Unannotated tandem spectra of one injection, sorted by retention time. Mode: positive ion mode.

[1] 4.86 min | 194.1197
82.9450 (8)
109.0323 (11)
121.0625 (9)
134.0950 (14)
135.0418 (31)
136.0495 (9)
138.0323 (10)
146.9933 (10)
152.0325 (13)
169.9864 (9)
175.0464 (8)
177.1145 (9)
184.0266 (9)
194.1178 (100)

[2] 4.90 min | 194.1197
76.9705 (17)
107.0695 (10)
119.0173 (12)
133.0620 (12)
135.0476 (31)
146.0398 (15)
147.0877 (12)
149.0172 (11)
151.9401 (15)
153.9792 (12)
163.0713 (14)
165.0086 (33)
170.9834 (10)
194.1165 (100)

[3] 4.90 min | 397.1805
137.0802 (7)
144.0763 (12)
163.0959 (8)
175.1521 (8)
192.1398 (7)
201.0171 (7)
234.1481 (100)
235.1507 (15)
238.1095 (7)
316.9992 (7)
333.1420 (7)
336.0883 (10)
356.6957 (8)
395.6743 (8)

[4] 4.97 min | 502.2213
130.0488 (9)
162.0260 (20)
179.0488 (23)
281.0426 (7)
308.0934 (100)
309.0952 (7)
384.1006 (8)
466.2626 (11)
472.0347 (9)
484.2129 (28)
484.2719 (9)
485.2653 (9)
498.2827 (7)
500.2086 (7)

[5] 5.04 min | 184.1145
80.0504 (7)
98.9754 (7)
124.0450 (12)
141.9590 (15)
143.0882 (10)
143.9930 (12)
144.0278 (7)
156.1414 (18)
159.9667 (12)
160.9262 (9)
161.0948 (23)
165.0125 (14)
174.0571 (8)
184.1136 (100)

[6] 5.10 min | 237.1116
128.9872 (7)
151.0973 (7)
153.0870 (9)
153.9801 (8)
163.0735 (8)
163.1106 (10)
175.1053 (7)
176.9705 (5)
178.9734 (5)
214.9825 (5)
219.0853 (7)
219.2080 (7)
220.9891 (5)
237.1093 (100)

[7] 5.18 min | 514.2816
126.0221 (42)
159.1150 (24)
173.1342 (23)
209.1349 (33)
315.0536 (37)
335.2357 (68)
337.2774 (24)
353.2384 (23)
371.2638 (37)
460.2498 (46)
478.2651 (33)
496.2780 (100)
512.2189 (20)
514.2877 (55)

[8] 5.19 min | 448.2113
129.0759 (12)
140.1406 (15)
162.0207 (41)
172.1168 (16)
189.0343 (15)
198.1301 (21)
258.1163 (16)
301.1577 (89)
302.1398 (15)
319.1732 (27)
355.1731 (15)
373.1767 (13)
446.3579 (17)
448.2125 (100)

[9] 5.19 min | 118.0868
89.0091 (6)
118.0848 (100)

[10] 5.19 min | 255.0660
80.9484 (11)
151.1499 (12)
156.0155 (14)
167.1102 (11)
172.1035 (16)
181.9238 (11)
191.1079 (16)
195.0118 (15)
212.0179 (16)
212.9392 (15)
221.1539 (11)
235.1325 (11)
237.0514 (21)
255.0641 (100)

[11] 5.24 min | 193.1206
98.0959 (8)
128.9289 (8)
133.0644 (7)
135.0432 (23)
146.0249 (7)
149.0126 (12)
150.0961 (10)
150.9431 (10)
151.0689 (11)
170.9510 (14)
171.9209 (13)
171.9929 (8)
190.9572 (8)
193.1211 (100)

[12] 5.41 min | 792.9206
126.0217 (38)
337.2547 (20)
355.2625 (15)
462.2657 (34)
480.2795 (75)
481.2811 (22)
500.2151 (67)
501.2155 (17)
518.2244 (100)
519.2334 (16)
536.2357 (44)
537.2357 (20)
783.9185 (17)
792.9204 (16)

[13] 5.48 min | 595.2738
343.1673 (6)
344.1711 (9)
345.1785 (4)
500.2155 (5)
518.2283 (13)
536.2338 (17)
537.2349 (5)
554.2474 (100)
555.2497 (27)
556.2490 (10)
572.2527 (14)
573.2669 (6)
592.3215 (4)
593.3342 (18)

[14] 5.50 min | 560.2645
171.0816 (3)
208.0691 (4)
300.0267 (3)
379.6979 (3)
395.2097 (3)
480.2729 (3)
481.2784 (4)
487.2730 (3)
504.2190 (5)
510.0155 (4)
540.2450 (3)
557.2432 (6)
558.2450 (41)
560.2634 (100)

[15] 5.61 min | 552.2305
181.0928 (2)
191.7771 (3)
232.1076 (2)
467.6901 (2)
516.2138 (2)
517.2175 (2)
524.2352 (2)
527.0151 (4)
527.9985 (2)
534.2264 (6)
535.2212 (2)
536.2545 (5)
549.2797 (2)
552.2312 (100)

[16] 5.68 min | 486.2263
135.1167 (13)
162.0177 (8)
177.0368 (6)
179.0503 (15)
211.1123 (7)
236.1458 (5)
254.1574 (18)
264.1346 (5)
339.1745 (85)
340.1600 (5)
341.1791 (10)
357.1860 (25)
411.1989 (14)
486.2247 (100)

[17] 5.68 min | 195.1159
98.9747 (12)
112.0820 (8)
121.0385 (7)
125.0340 (8)
131.0023 (10)
134.8892 (7)
135.0462 (19)
143.1020 (10)
153.9763 (6)
154.0632 (12)
155.9688 (6)
171.0088 (8)
185.0439 (11)
195.1136 (100)

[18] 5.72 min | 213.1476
99.9865 (4)
102.9695 (3)
111.0834 (4)
127.9717 (7)
129.9569 (4)
143.9491 (5)
172.9840 (3)
173.9910 (3)
185.8753 (3)
189.9726 (4)
190.0758 (4)
195.1273 (4)
200.0338 (5)
213.1462 (100)

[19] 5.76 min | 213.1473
86.0952 (9)
109.1055 (11)
119.9930 (12)
125.9844 (12)
130.0816 (11)
149.9815 (12)
158.9755 (9)
167.0108 (9)
176.1490 (12)
187.0772 (11)
191.9669 (11)
195.1241 (15)
209.9794 (12)
213.1468 (100)

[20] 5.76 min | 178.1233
87.0435 (10)
98.9816 (15)
115.0528 (9)
119.0484 (8)
131.0101 (10)
133.0624 (13)
136.9269 (11)
140.9986 (10)
154.9703 (19)
155.9752 (23)
160.0823 (13)
165.0743 (13)
175.0152 (11)
178.1253 (100)

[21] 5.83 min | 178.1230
91.0555 (9)
98.9745 (9)
133.0671 (8)
133.1079 (8)
140.9996 (8)
151.1009 (13)
154.0883 (9)
178.1246 (100)

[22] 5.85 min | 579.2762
199.1483 (22)
337.2513 (20)
462.2685 (80)
463.2662 (43)
480.2840 (33)
481.2816 (28)
498.2971 (30)
499.2939 (33)
516.3000 (43)
520.2411 (52)
538.2512 (100)
556.2572 (97)
557.2687 (25)
577.3562 (30)

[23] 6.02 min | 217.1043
96.1338 (9)
120.0417 (6)
136.0026 (6)
143.0582 (14)
164.0301 (8)
174.9804 (7)
176.0148 (8)
177.9514 (8)
187.0201 (8)
187.0398 (11)
188.0989 (7)
199.1695 (6)
217.1050 (100)

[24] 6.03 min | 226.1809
81.0713 (13)
84.9666 (16)
98.9737 (28)
123.1029 (14)
140.0037 (12)
149.0378 (13)
153.1349 (12)
158.0194 (12)
169.0364 (11)
182.1639 (12)
198.1881 (12)
203.1198 (13)
212.0859 (13)
226.1831 (100)

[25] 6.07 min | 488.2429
116.0143 (8)
162.0270 (9)
169.1048 (13)
213.1273 (12)
239.1404 (11)
256.1758 (30)
308.0919 (10)
339.0066 (9)
341.1921 (55)
359.2014 (29)
413.2138 (23)
426.0380 (10)
486.2905 (9)
488.2402 (100)

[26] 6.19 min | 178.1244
89.9537 (4)
98.9740 (16)
105.0737 (8)
119.0491 (19)
124.9899 (6)
140.9818 (10)
174.9971 (9)
178.1223 (100)

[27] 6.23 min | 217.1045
98.9913 (9)
139.9929 (10)
143.9676 (10)
150.0416 (9)
151.9742 (9)
155.0803 (8)
158.0107 (12)
162.1199 (14)
170.9952 (10)
176.0840 (9)
177.0071 (9)
193.0203 (15)
205.1024 (14)
217.1069 (100)

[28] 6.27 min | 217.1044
100.9914 (8)
110.9790 (11)
116.1078 (6)
155.9730 (8)
168.0046 (16)
172.1256 (11)
192.8395 (5)
217.1045 (100)

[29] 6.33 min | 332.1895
83.0217 (9)
91.0512 (8)
98.0591 (10)
120.8824 (12)
136.0828 (8)
154.1228 (11)
212.1098 (11)
228.9914 (8)
230.1230 (8)
234.0921 (10)
277.7198 (11)
315.2375 (14)
317.1627 (9)
332.1883 (100)

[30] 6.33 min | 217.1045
116.1050 (12)
117.0705 (13)
120.0013 (10)
158.0006 (12)
163.0497 (11)
168.9799 (11)
171.1029 (13)
174.9621 (10)
181.1305 (8)
191.0221 (14)
192.9886 (8)
195.9816 (9)
199.1225 (14)
217.1048 (100)

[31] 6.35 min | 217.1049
82.9834 (11)
115.9532 (7)
136.9624 (7)
147.0694 (9)
155.0758 (11)
173.9867 (5)
174.9507 (9)
177.0096 (7)
190.0314 (13)
192.8882 (6)
193.0148 (17)
197.0486 (7)
213.0608 (11)
217.1069 (100)

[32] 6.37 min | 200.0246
98.9765 (100)
116.0038 (12)
128.9492 (11)
134.9951 (12)
135.1217 (18)
156.9680 (11)
158.9909 (11)
165.9887 (13)
175.0815 (25)
175.9859 (30)
176.0204 (12)
177.0068 (28)
177.9596 (19)
178.0034 (14)

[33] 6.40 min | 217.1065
116.9879 (8)
131.0035 (9)
132.9568 (11)
134.9589 (7)
149.1281 (8)
153.9817 (7)
155.9761 (7)
181.0130 (9)
186.9708 (9)
187.0819 (10)
189.9238 (10)
192.0179 (15)
204.0887 (9)
217.1049 (100)

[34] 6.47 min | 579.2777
177.0373 (4)
179.0488 (4)
308.0884 (4)
502.2328 (17)
503.2376 (8)
520.2438 (25)
521.2592 (3)
538.2521 (100)
539.2549 (21)
540.2494 (7)
541.2505 (3)
556.2631 (55)
557.2661 (12)
558.2537 (3)

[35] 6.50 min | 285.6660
137.0596 (22)
139.0028 (17)
206.1147 (37)
215.1162 (30)
224.1253 (100)
233.1302 (70)
242.1348 (26)
251.1391 (22)
254.1457 (48)
263.1516 (68)
265.1458 (17)
272.1562 (76)
274.1559 (29)
283.1630 (20)

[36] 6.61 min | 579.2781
502.2321 (17)
503.2397 (5)
504.2344 (3)
504.2707 (3)
520.2438 (15)
521.2359 (3)
538.2509 (100)
539.2535 (21)
540.2515 (11)
541.2438 (4)
556.2604 (12)
557.2656 (6)
577.2725 (3)

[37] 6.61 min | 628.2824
120.0791 (4)
130.0498 (6)
131.0791 (4)
135.1204 (5)
353.6598 (4)
377.2162 (4)
502.2348 (22)
520.2512 (10)
521.2383 (9)
538.2498 (100)
539.2577 (32)
540.2532 (13)
556.2617 (7)
581.1034 (5)

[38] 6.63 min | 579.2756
142.9383 (9)
502.1948 (7)
502.2342 (16)
504.2383 (6)
520.2449 (21)
521.2421 (6)
538.1604 (5)
538.2517 (100)
539.2534 (33)
540.2488 (12)
541.2558 (5)
556.2626 (29)
577.2674 (13)
579.2719 (5)

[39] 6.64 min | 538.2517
135.1172 (8)
137.0749 (6)
141.0682 (6)
147.0452 (5)
465.0807 (6)
498.4926 (9)
499.2894 (10)
502.2380 (22)
503.2299 (7)
510.0004 (6)
519.0129 (6)
520.2442 (9)
522.2907 (9)
538.2556 (100)

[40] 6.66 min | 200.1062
98.9761 (25)
100.9964 (9)
109.1011 (8)
140.0071 (19)
157.0657 (6)
158.9814 (9)
162.9617 (11)
162.9940 (10)
176.0653 (7)
181.9889 (7)
182.0912 (7)
183.9415 (8)
195.0116 (7)
200.1068 (100)

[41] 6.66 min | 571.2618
123.0536 (6)
179.0181 (6)
196.1221 (5)
340.0602 (7)
437.2245 (5)
457.3292 (9)
475.3343 (22)
476.3478 (11)
518.2375 (6)
553.2521 (13)
555.2926 (15)
556.2891 (6)
568.3152 (6)
571.2609 (100)

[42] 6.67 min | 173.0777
113.9504 (8)
116.0714 (11)
129.0704 (8)
129.1071 (8)
130.9326 (7)
131.9299 (18)
132.0017 (18)
132.9784 (13)
149.9425 (8)
150.0125 (12)
154.9688 (12)
159.9492 (14)
173.0788 (100)

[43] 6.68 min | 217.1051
96.0213 (16)
97.9921 (11)
119.0731 (9)
130.0523 (9)
131.9756 (24)
134.8896 (14)
140.0006 (10)
149.9613 (9)
173.9907 (10)
174.9911 (28)
176.9978 (9)
179.0717 (15)
199.9717 (9)
217.1046 (100)

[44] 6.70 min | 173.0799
84.9613 (50)
90.9041 (78)
116.0022 (42)
121.0036 (58)
129.0718 (44)
132.0052 (72)
133.9361 (56)
136.0252 (72)
137.0963 (46)
142.9544 (48)
146.0233 (68)
150.0124 (100)
155.0168 (44)
155.9707 (48)

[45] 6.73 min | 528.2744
130.8524 (8)
177.1655 (11)
179.0419 (11)
180.9518 (8)
200.0490 (9)
262.9850 (10)
291.2217 (10)
381.2200 (38)
382.1124 (13)
382.2308 (8)
426.0408 (11)
432.1064 (9)
509.6150 (9)
528.2755 (100)

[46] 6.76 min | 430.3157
130.9573 (8)
159.0087 (5)
169.0271 (6)
177.1277 (6)
183.1104 (7)
187.0615 (7)
201.0168 (6)
257.0719 (7)
267.2702 (6)
305.9877 (5)
334.0186 (6)
348.9760 (6)
353.2370 (22)
430.3154 (100)

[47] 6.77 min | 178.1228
119.0485 (27)
128.9366 (8)
140.9992 (9)
149.0189 (16)
155.9673 (9)
166.0519 (8)
178.1242 (100)

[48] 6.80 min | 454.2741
98.9777 (13)
130.0512 (31)
193.9864 (15)
197.1373 (22)
216.0331 (34)
221.1396 (14)
233.0608 (38)
239.2354 (14)
249.1299 (17)
250.0865 (100)
300.1260 (14)
391.0954 (16)
409.1541 (15)
454.2799 (92)

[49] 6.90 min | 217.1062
82.9423 (8)
133.9298 (7)
153.0910 (9)
156.9769 (8)
159.0074 (10)
169.0125 (10)
176.0347 (11)
179.0386 (9)
184.0208 (15)
196.1233 (8)
217.1051 (100)

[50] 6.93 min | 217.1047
98.9876 (10)
128.9561 (6)
133.9600 (7)
139.9820 (7)
146.0219 (8)
149.0186 (6)
181.0905 (7)
186.0533 (7)
186.9874 (6)
192.9301 (6)
192.9801 (9)
197.1021 (7)
199.1028 (6)
217.1043 (100)

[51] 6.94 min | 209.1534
82.9490 (7)
125.9899 (12)
151.0742 (6)
167.0160 (7)
167.9200 (5)
175.9930 (6)
179.1096 (6)
185.0405 (7)
186.0562 (9)
186.9912 (5)
191.0421 (5)
193.1246 (5)
207.0309 (7)
209.1549 (100)

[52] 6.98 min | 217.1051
98.9869 (9)
144.0243 (15)
149.0310 (13)
150.9673 (14)
161.0930 (11)
165.0879 (12)
171.1261 (11)
172.0933 (7)
173.9607 (8)
174.9698 (11)
184.0437 (11)
194.0950 (12)
196.0900 (19)
217.1018 (100)

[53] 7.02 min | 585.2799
98.9871 (21)
118.0010 (17)
135.0051 (14)
136.0719 (18)
183.0751 (14)
199.1543 (13)
223.1112 (15)
259.1737 (17)
471.3076 (16)
528.2941 (13)
566.3232 (23)
567.2754 (27)
567.3254 (16)
585.2772 (100)

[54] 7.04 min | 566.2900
117.0707 (14)
133.1049 (18)
162.0266 (23)
308.0948 (14)
334.2283 (20)
419.2315 (66)
420.2489 (23)
437.2328 (17)
453.2969 (17)
453.3361 (30)
471.3517 (21)
489.3665 (15)
491.2653 (17)
566.2905 (100)

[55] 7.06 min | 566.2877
119.0856 (8)
179.0471 (10)
184.0719 (7)
316.1983 (7)
334.2185 (9)
346.7296 (7)
419.2337 (50)
437.2513 (14)
465.7192 (7)
489.1994 (7)
548.2695 (10)
563.3858 (10)
563.6340 (7)
566.2904 (100)

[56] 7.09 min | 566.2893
137.0408 (5)
144.0114 (7)
145.0625 (5)
184.0760 (6)
233.0567 (4)
334.2059 (5)
356.8793 (4)
419.2365 (30)
420.2458 (16)
437.2478 (13)
491.2628 (8)
493.8510 (5)
563.2379 (5)
566.2900 (100)

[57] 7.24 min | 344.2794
79.0548 (5)
85.0305 (19)
86.0327 (5)
114.9626 (5)
148.9005 (5)
183.1646 (5)
186.0927 (5)
240.2273 (7)
282.1398 (8)
286.2096 (7)
303.1665 (5)
324.6503 (5)
325.2164 (14)
344.2817 (100)

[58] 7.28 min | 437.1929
130.0529 (44)
161.1277 (13)
163.0146 (30)
184.0752 (60)
223.0719 (13)
231.0451 (13)
312.8839 (14)
336.1740 (16)
367.1974 (16)
374.0193 (23)
386.8496 (16)
394.9024 (17)
396.9385 (14)
437.1964 (100)

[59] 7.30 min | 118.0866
76.0771 (10)
100.0385 (9)
104.0211 (12)
110.9636 (7)
118.0874 (100)

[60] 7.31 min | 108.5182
86.0057 (24)
97.5133 (13)
98.5125 (100)

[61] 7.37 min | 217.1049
134.8900 (9)
135.1184 (8)
158.0135 (8)
166.0183 (8)
193.0134 (7)
194.9826 (5)
199.0938 (7)
204.0863 (11)
211.9649 (9)
217.1064 (100)

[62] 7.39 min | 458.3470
123.1227 (13)
159.1182 (24)
183.0942 (14)
189.8792 (12)
231.1736 (16)
319.2036 (12)
322.9791 (13)
391.2008 (12)
441.1966 (13)
444.2543 (12)
455.5453 (13)
456.3162 (15)
456.5160 (14)
458.3488 (100)

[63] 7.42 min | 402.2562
172.0984 (10)
173.1067 (9)
187.1233 (13)
202.9574 (8)
227.1526 (8)
229.1723 (6)
315.1765 (7)
317.1540 (5)
346.9811 (6)
372.2082 (49)
373.2085 (15)
386.2306 (7)
387.2079 (5)
402.2542 (100)

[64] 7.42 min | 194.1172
95.0877 (7)
127.0051 (7)
130.0047 (10)
131.0028 (9)
134.9961 (6)
135.0426 (39)
136.0427 (8)
147.0421 (7)
148.1019 (8)
165.0714 (7)
177.1107 (7)
182.0121 (11)
192.0130 (11)
194.1196 (100)

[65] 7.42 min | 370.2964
85.0308 (14)
97.1008 (6)
109.1002 (5)
125.0974 (5)
161.0931 (4)
167.1821 (5)
172.9431 (4)
184.0753 (4)
267.1767 (4)
277.2139 (4)
297.9313 (5)
328.0422 (5)
350.1680 (5)
370.2964 (100)

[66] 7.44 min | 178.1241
97.9890 (8)
115.9990 (6)
119.0494 (8)
131.0893 (6)
132.0214 (11)
142.0152 (7)
145.0487 (7)
149.0543 (12)
178.1234 (100)

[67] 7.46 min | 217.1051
81.0700 (12)
128.9839 (9)
131.0734 (10)
133.9290 (10)
148.9340 (8)
151.9738 (9)
155.9726 (10)
172.9692 (11)
176.9534 (12)
177.0067 (12)
190.1410 (8)
195.9966 (11)
197.1048 (10)
217.1052 (100)

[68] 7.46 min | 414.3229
85.0288 (17)
87.0629 (9)
103.0414 (8)
119.0814 (16)
146.1033 (9)
189.9821 (9)
263.1274 (9)
273.0347 (8)
297.1104 (13)
304.9610 (8)
334.3289 (9)
349.0042 (9)
352.6980 (11)
414.3245 (100)

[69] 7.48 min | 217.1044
107.9662 (8)
111.0519 (6)
137.0435 (7)
150.9720 (7)
155.9903 (9)
158.0116 (7)
159.0667 (5)
162.0781 (13)
168.0062 (10)
175.0424 (11)
177.0149 (8)
193.9995 (7)
194.9809 (20)
217.1049 (100)

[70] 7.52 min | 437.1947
76.0248 (1)
129.0675 (1)
135.0080 (2)
136.9331 (3)
184.0748 (2)
205.8891 (1)
262.9289 (2)
300.1199 (1)
303.1291 (3)
329.9800 (1)
367.2024 (2)
397.1960 (1)
417.2198 (1)
437.1950 (100)

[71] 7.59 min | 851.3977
86.0959 (7)
129.1012 (13)
184.0715 (8)
409.7182 (7)
437.1931 (100)
438.1986 (23)
439.2011 (8)
464.2064 (8)
526.9214 (8)
555.2850 (8)
715.3908 (7)
807.9973 (32)
823.0619 (7)
833.4780 (7)

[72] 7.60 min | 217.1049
127.0396 (7)
134.9637 (7)
140.0064 (6)
149.9627 (8)
151.9413 (8)
163.0022 (6)
174.9791 (12)
181.1170 (6)
190.1189 (6)
192.9975 (9)
193.1008 (7)
203.8751 (6)
206.0225 (11)
217.1059 (100)

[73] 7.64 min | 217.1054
133.9310 (6)
139.0200 (7)
140.0015 (5)
146.0328 (5)
147.1111 (8)
163.1100 (8)
188.0311 (8)
188.9441 (6)
193.9643 (12)
199.9890 (4)
211.8840 (4)
212.9810 (8)
213.0824 (5)
217.1032 (100)

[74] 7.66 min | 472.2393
86.0976 (7)
130.0520 (7)
179.0438 (11)
184.0737 (100)
185.0770 (8)
308.0912 (20)
309.0977 (8)
398.7141 (8)
399.2142 (7)
463.2386 (37)
464.2473 (7)
470.1990 (7)
470.6856 (7)
472.2433 (43)

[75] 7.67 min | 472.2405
76.0220 (5)
162.0236 (9)
179.0491 (18)
184.0737 (100)
185.0792 (8)
233.0634 (5)
308.0904 (32)
309.0955 (7)
313.2684 (5)
398.7101 (8)
463.2332 (69)
463.7369 (32)
464.2368 (9)
472.2420 (40)

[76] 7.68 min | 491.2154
87.1019 (9)
104.1072 (12)
179.0521 (12)
181.0303 (10)
184.0757 (42)
185.0771 (11)
308.0858 (16)
346.0437 (23)
364.0525 (14)
415.7755 (11)
482.2021 (37)
482.7111 (15)
488.8614 (9)
491.2118 (100)

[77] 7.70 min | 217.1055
116.9713 (9)
133.9361 (8)
135.1177 (7)
135.9220 (9)
140.0017 (17)
143.0854 (8)
145.0705 (11)
152.0303 (14)
160.8979 (12)
176.0231 (9)
176.9758 (10)
177.0148 (12)
187.1200 (9)
217.1055 (100)

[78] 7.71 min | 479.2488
76.0212 (8)
125.0001 (9)
137.0571 (7)
162.0244 (7)
179.0478 (11)
184.0740 (100)
192.9578 (8)
233.0594 (9)
308.0934 (46)
470.2413 (30)
470.7432 (23)
471.2461 (8)
477.2322 (10)
479.2488 (18)

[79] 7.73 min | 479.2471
76.0214 (7)
84.0451 (9)
124.9953 (13)
142.0312 (11)
162.0261 (10)
179.0496 (32)
184.0748 (100)
233.0617 (14)
234.0625 (11)
308.0897 (53)
470.2440 (70)
470.7515 (7)
471.2653 (8)
479.2467 (24)

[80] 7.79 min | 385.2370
110.0586 (14)
173.0010 (15)
175.2274 (13)
184.0754 (12)
259.7402 (12)
282.1028 (12)
287.2889 (14)
334.6722 (13)
338.9863 (12)
363.0021 (16)
374.1861 (12)
383.2145 (19)
383.2602 (40)
385.2396 (100)

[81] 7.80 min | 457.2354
116.0170 (6)
130.0494 (6)
179.0483 (4)
184.0748 (61)
185.0789 (6)
341.2019 (16)
342.2058 (4)
383.7115 (9)
384.2143 (5)
392.7137 (17)
393.2133 (6)
419.7205 (4)
455.3123 (5)
457.2367 (100)

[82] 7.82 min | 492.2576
76.0218 (3)
116.0185 (3)
124.9987 (6)
162.0211 (8)
179.0495 (11)
184.0737 (100)
185.0763 (6)
233.0575 (4)
308.0909 (22)
418.7223 (4)
483.2536 (23)
483.7483 (8)
484.2462 (5)
492.2582 (12)

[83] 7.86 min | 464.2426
76.0213 (6)
125.0019 (13)
130.0518 (13)
162.0247 (5)
184.0737 (84)
308.0906 (10)
313.2756 (6)
339.2023 (5)
390.7164 (32)
391.2174 (8)
399.7165 (8)
400.2222 (7)
419.3219 (5)
464.2443 (100)

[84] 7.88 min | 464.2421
125.0012 (6)
129.0601 (6)
142.0277 (14)
184.0729 (100)
240.1022 (7)
308.0929 (7)
390.7180 (22)
391.2151 (12)
391.7153 (8)
399.7183 (11)
419.3165 (8)
426.7307 (7)
462.6908 (7)
464.2396 (96)

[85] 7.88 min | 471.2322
130.0513 (27)
142.0245 (89)
162.0267 (42)
179.0482 (30)
184.0743 (53)
233.0587 (25)
308.0913 (100)
313.2761 (44)
391.7217 (74)
392.2255 (51)
401.2221 (25)
462.2257 (57)
462.7332 (24)
471.2259 (22)

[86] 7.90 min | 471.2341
142.0265 (34)
179.0480 (54)
184.0736 (100)
230.0938 (17)
282.1436 (15)
308.0948 (45)
397.7303 (19)
398.2314 (21)
400.7166 (17)
401.2264 (24)
431.2206 (29)
433.7473 (17)
438.9680 (16)
462.2275 (30)

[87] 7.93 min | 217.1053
78.8751 (11)
98.9736 (8)
125.9782 (8)
147.0707 (8)
152.9423 (8)
155.0204 (7)
174.9722 (7)
186.9998 (8)
189.0664 (7)
192.9127 (7)
193.9895 (7)
199.1098 (8)
214.0674 (9)
217.1068 (100)

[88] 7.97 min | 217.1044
111.1081 (8)
137.0051 (12)
151.9374 (9)
156.8954 (7)
169.0149 (7)
175.9126 (12)
176.9728 (14)
191.1735 (5)
193.9968 (5)
194.9970 (5)
205.1196 (7)
206.9765 (6)
217.1057 (100)

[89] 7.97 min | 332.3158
85.1077 (19)
122.0841 (38)
123.0448 (12)
131.0692 (15)
158.0370 (12)
180.1398 (13)
183.9089 (12)
203.1519 (12)
254.2064 (14)
261.9795 (16)
263.8965 (15)
290.9168 (14)
294.1983 (12)
332.3194 (100)

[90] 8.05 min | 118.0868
76.9286 (9)
88.0050 (6)
94.9467 (9)
116.0634 (6)
118.0875 (100)

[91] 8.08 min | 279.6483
86.0984 (34)
104.1068 (12)
124.9994 (36)
136.9328 (29)
156.8895 (22)
158.0486 (14)
165.0674 (18)
168.9780 (15)
172.9514 (13)
180.9591 (13)
184.0730 (31)
240.0770 (14)
240.1016 (100)
241.1066 (18)

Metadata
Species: Mus musculus
MS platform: maXis
This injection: health: autism spectrum disorder model
Data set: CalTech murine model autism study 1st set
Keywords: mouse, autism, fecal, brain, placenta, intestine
